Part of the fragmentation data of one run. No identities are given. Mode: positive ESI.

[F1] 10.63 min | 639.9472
high (above 40% of base peak) | 133.085,166.088,177.110,188.100,210.116,377.206,421.234

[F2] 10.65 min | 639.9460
high (above 40% of base peak) | 133.086,144.077,166.088,177.113,188.098,210.111,221.134,377.221,378.214
mid (10-40%) | 289.163

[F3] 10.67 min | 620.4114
high (above 40% of base peak) | 620.408
mid (10-40%) | 177.110
low (below 10%) | 133.085,144.076,166.089,188.096,333.190,375.200,617.450

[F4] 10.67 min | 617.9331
high (above 40% of base peak) | 615.440
mid (10-40%) | 133.084,144.074,166.088,177.110,188.099,210.114,421.237
low (below 10%) | 221.137,331.173,333.184,377.210

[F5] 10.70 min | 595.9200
high (above 40% of base peak) | 133.086,144.076,166.087,177.112,377.219,419.224
mid (10-40%) | 227.204,421.233

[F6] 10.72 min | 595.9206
high (above 40% of base peak) | 133.085,144.076,166.090,177.114,333.179,427.297

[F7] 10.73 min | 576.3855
high (above 40% of base peak) | 576.382
mid (10-40%) | 144.077
low (below 10%) | 133.086,177.113,377.214

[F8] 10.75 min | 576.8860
high (above 40% of base peak) | 576.885
low (below 10%) | 144.076,166.087,177.114

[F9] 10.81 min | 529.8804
high (above 40% of base peak) | 133.084,144.076,177.111,221.134,525.289,527.383

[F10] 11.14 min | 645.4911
high (above 40% of base peak) | 645.489
mid (10-40%) | 643.475

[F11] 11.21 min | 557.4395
high (above 40% of base peak) | 557.439
low (below 10%) | 557.195,557.691

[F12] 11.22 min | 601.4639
high (above 40% of base peak) | 599.450,601.462

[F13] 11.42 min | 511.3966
high (above 40% of base peak) | 511.396

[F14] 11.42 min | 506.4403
high (above 40% of base peak) | 227.199
mid (10-40%) | 171.138,228.202

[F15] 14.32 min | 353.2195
high (above 40% of base peak) | 148.084,230.138
mid (10-40%) | 124.086,231.141
low (below 10%) | 149.089,172.089,254.137,271.162

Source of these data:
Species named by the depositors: Homo sapiens
Instrument: maXis
Preparation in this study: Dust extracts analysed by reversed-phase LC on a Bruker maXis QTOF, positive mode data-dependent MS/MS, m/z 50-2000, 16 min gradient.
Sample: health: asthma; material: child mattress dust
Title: Mattress Dust
